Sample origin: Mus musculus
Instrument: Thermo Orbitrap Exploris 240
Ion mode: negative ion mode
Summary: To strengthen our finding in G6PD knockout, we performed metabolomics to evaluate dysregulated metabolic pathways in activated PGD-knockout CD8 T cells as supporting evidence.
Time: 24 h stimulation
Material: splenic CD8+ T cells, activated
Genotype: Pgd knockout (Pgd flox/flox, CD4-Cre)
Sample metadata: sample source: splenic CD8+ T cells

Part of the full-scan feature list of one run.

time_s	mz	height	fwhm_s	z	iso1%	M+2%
948	513.488	1.8e5	21	-	-	-
948	390.032	1.7e5	17	-	-	-
948	387.048	1.7e5	9	-	-	-
948	903.507	1.6e5	15	-	-	-
948	697.957	1.4e5	21	-	-	-
948	968.470	1.3e5	17	-	-	-
948	223.030	1.2e5	6	-	-	-
948	342.977	1.1e5	18	-	-	-
948	685.976	1.1e5	15	-	-	-
948	754.948	1.0e5	8	-	-	-
948	979.950	1.0e5	16	-	-	-
948	75.663	8.3e4	26	-	-	-
948	823.985	7.9e4	10	-	-	-
948	579.967	7.0e4	9	-	-	-
949	227.690	6.4e5	3	-	-	-
949	546.474	4.6e5	26	-	-	-
949	640.458	3.6e5	25	-	-	-
949	815.944	3.3e5	21	-	-	-
949	632.953	2.7e5	15	-	-	-
949	915.488	1.8e5	15	-	-	-
949	82.004	1.8e5	8	-	-	-
949	904.985	1.7e5	19	-	-	-
949	660.455	1.5e5	26	-	-	-
949	738.958	1.3e5	16	-	-	-
949	692.973	1.3e5	23	-	-	-
949	909.927	1.3e5	13	-	-	-
949	836.951	1.1e5	6	-	-	-
949	668.936	1.1e5	18	-	-	-
949	659.980	1.0e5	23	-	-	-
949	722.948	1.0e5	5	-	-	-
949	263.022	9.1e4	33	-	-	-
949	820.919	7.0e4	9	-	-	-
950	786.923	5.1e5	31	1	15	-
950	566.471	3.6e5	24	-	-	-
950	741.956	3.1e5	24	-	-	-
950	468.945	2.8e5	21	-	-	-
950	701.456	2.2e5	11	-	-	-
950	574.952	1.9e5	19	-	-	-
950	712.935	1.4e5	28	-	-	-
950	635.950	1.4e5	5	-	-	-
950	264.008	1.3e5	11	-	-	-
950	578.451	1.3e5	19	-	-	-
950	672.945	9.3e4	12	-	-	-
950	738.917	8.7e4	5	-	-	-
950	525.969	8.1e4	5	-	-	-
950	113.022	6.0e4	7	-	-	-
950	452.984	5.1e4	5	-	-	-
951	651.937	3.6e5	13	-	-	-
951	475.950	2.7e5	5	-	-	-
951	744.912	2.2e5	34	-	-	-
951	558.455	2.1e5	8	-	-	-
951	630.933	1.0e5	5	-	-	-
951	140.987	8.5e4	9	-	-	-
951	611.436	7.4e4	5	-	-	-
951	553.947	7.0e4	7	-	-	-
951	630.960	5.6e4	5	-	-	-
951	142.996	5.7e5	45	-	-	-
951	704.920	4.9e5	33	1	17	-
951	622.917	4.3e5	6	-	-	-
951	463.969	2.9e5	32	-	-	-
951	494.969	2.0e5	33	-	-	-
951	528.932	1.7e5	5	-	-	-
951	454.944	1.5e5	4	-	-	-
951	728.881	1.4e5	8	-	-	-
951	548.929	9.8e4	4	-	-	-
951	810.884	9.4e4	4	-	-	-
951	141.027	9.2e4	6	-	-	-
951	466.925	7.7e4	6	-	-	-
951	314.969	7.7e4	9	-	-	-
951	574.911	6.3e4	5	-	-	-
951	221.031	5.5e4	5	-	-	-
951	552.928	5.1e4	4	-	-	-
952	556.944	4.2e5	6	-	-	-
952	540.913	3.0e5	5	-	-	-
952	474.941	2.8e5	6	-	-	-
952	196.994	2.6e5	4	-	-	-
952	386.942	2.5e5	15	-	-	-
952	580.906	1.6e5	5	-	-	-
952	411.981	1.6e5	5	-	-	-
952	646.878	1.5e5	6	-	-	-
952	564.874	1.5e5	5	-	-	-
952	487.930	1.4e5	4	-	-	-
952	329.980	9.1e4	6	-	-	-
952	590.943	8.8e4	5	-	-	-
952	369.971	8.4e4	4	-	-	-
952	470.924	6.7e4	7	-	-	-
952	466.953	6.6e4	6	-	-	-
953	172.958	7.0e5	4	-	-	-
953	392.937	4.0e5	5	-	-	-
953	304.940	2.4e5	8	-	-	-
953	458.909	2.2e5	4	-	-	-
953	376.905	2.1e5	5	-	-	-
953	262.955	1.9e5	6	-	-	-
953	258.987	1.9e5	7	-	-	-
953	344.957	1.7e5	6	-	-	-
953	76.970	1.6e5	21	-	-	-
953	436.927	9.2e4	5	-	-	-
953	384.949	8.0e4	4	-	-	-
953	354.923	7.7e4	4	-	-	-
953	498.902	7.6e4	3	-	-	-
953	492.907	7.3e4	4	-	-	-
953	451.974	7.0e4	6	-	-	-
953	518.931	6.6e4	4	-	-	-
953	99.004	6.5e4	6	-	-	-
953	522.863	6.2e4	4	-	-	-
953	280.969	5.6e4	3	-	-	-
953	588.836	4.8e4	4	-	-	-
953	506.832	4.7e4	7	-	-	-
953	380.933	4.6e4	3	-	-	-
954	176.984	6.9e5	7	1	3	-
954	228.932	5.1e5	6	-	-	-
954	310.935	4.5e5	5	-	-	-
954	200.955	3.4e5	16	-	-	-
954	294.904	2.7e5	6	-	-	-
954	240.947	2.1e5	9	-	-	-
954	400.867	1.3e5	7	-	-	-
954	334.896	1.1e5	7	-	-	-
954	306.919	1.0e5	6	-	-	-
954	220.945	1.0e5	6	-	-	-
954	272.922	9.6e4	6	-	-	-
954	302.948	8.6e4	4	-	-	-
954	482.870	8.0e4	3	-	-	-
954	416.898	8.0e4	4	-	-	-
954	206.950	7.3e4	5	-	-	-
954	149.945	7.1e4	16	-	-	-
954	368.918	5.6e4	4	-	-	-
954	103.957	5.6e4	18	-	-	-
954	356.902	5.1e4	5	-	-	-
954	641.091	5.0e4	11	-	-	-
954	346.910	4.9e4	4	-	-	-
954	99.009	4.6e4	5	-	-	-
954	75.009	4.5e4	16	-	-	-
954	612.797	4.5e4	5	-	-	-
954	114.056	4.3e4	145	-	-	-
954	378.885	3.6e4	5	-	-	-
954	518.847	3.5e4	6	-	-	-
955	188.939	6.8e5	7	-	-	-
955	100.986	2.7e5	18	-	-	-
955	144.975	1.8e5	16	-	-	-
955	162.960	1.7e5	7	-	-	-
955	147.947	1.4e5	149	-	-	-
955	224.916	9.9e4	23	-	-	-
955	114.936	9.9e4	6	-	-	-
955	298.932	8.6e4	23	-	-	-
955	264.908	6.0e4	16	-	-	-
955	198.966	5.8e4	8	-	-	-
955	125.899	5.8e4	6	-	-	-
955	204.913	5.7e4	11	-	-	-
955	330.880	4.9e4	13	-	-	-
955	347.884	4.7e4	6	-	-	-
955	278.932	4.7e4	8	-	-	-
955	127.897	4.0e4	51	-	-	-
955	367.881	3.4e4	5	-	-	-
957	134.973	6.1e4	19	-	-	-
958	78.959	6.8e5	12	-	-	-
958	112.986	1.7e5	76	-	-	-
958	436.844	4.0e4	12	-	-	-
958	118.918	3.5e4	8	-	-	-
958	179.056	3.4e4	56	-	-	-
958	136.962	3.4e4	24	-	-	-
959	116.929	1.1e5	23	-	-	-
959	338.987	4.5e4	62	-	-	-
959	118.952	3.6e4	25	-	-	-
961	116.935	5.3e4	61	-	-	-
963	275.017	5.9e4	197	-	-	-
963	198.918	5.7e4	63	-	-	-
966	121.030	2.2e5	7	-	-	-
966	216.929	1.1e5	67	-	-	-
966	260.892	6.1e4	24	-	-	-
971	125.900	1.3e5	20	-	-	-
971	238.911	5.0e4	23	-	-	-
974	174.947	1.7e5	35	-	-	-
977	215.065	8.3e4	18	1	6	-
979	78.959	4.0e5	15	-	-	-
979	171.075	2.6e5	10	1	4	-
979	270.003	8.5e4	104	-	-	-
979	253.078	7.4e4	11	-	-	-
980	213.086	7.7e5	10	1	7	1
980	251.042	3.2e5	16	1	5	-
980	154.062	3.0e5	26	1	4	1
980	285.155	1.8e5	16	1	10	-
980	195.051	1.5e5	105	-	-	-
980	370.999	6.0e4	18	-	-	-
980	229.060	5.8e4	16	-	-	-
980	333.045	5.7e4	19	1	8	-
980	227.071	4.6e4	31	-	-	-
981	172.958	4.6e5	10	-	-	-
981	305.048	1.2e5	33	1	2	26
983	116.072	3.7e4	62	-	-	-
984	196.994	1.9e5	15	-	-	-
984	130.088	9.4e4	133	1	6	-
987	194.906	2.3e5	34	-	-	-
989	119.017	2.2e5	9	-	-	-
992	196.995	2.1e5	9	-	-	-
994	172.958	7.8e5	12	-	-	-
994	194.906	2.9e5	6	-	-	-
994	191.020	2.2e5	23	-	-	-
997	89.025	7.2e5	8	-	-	-
1004	174.947	2.2e5	10	-	-	-
1011	155.002	4.1e5	20	-	-	-
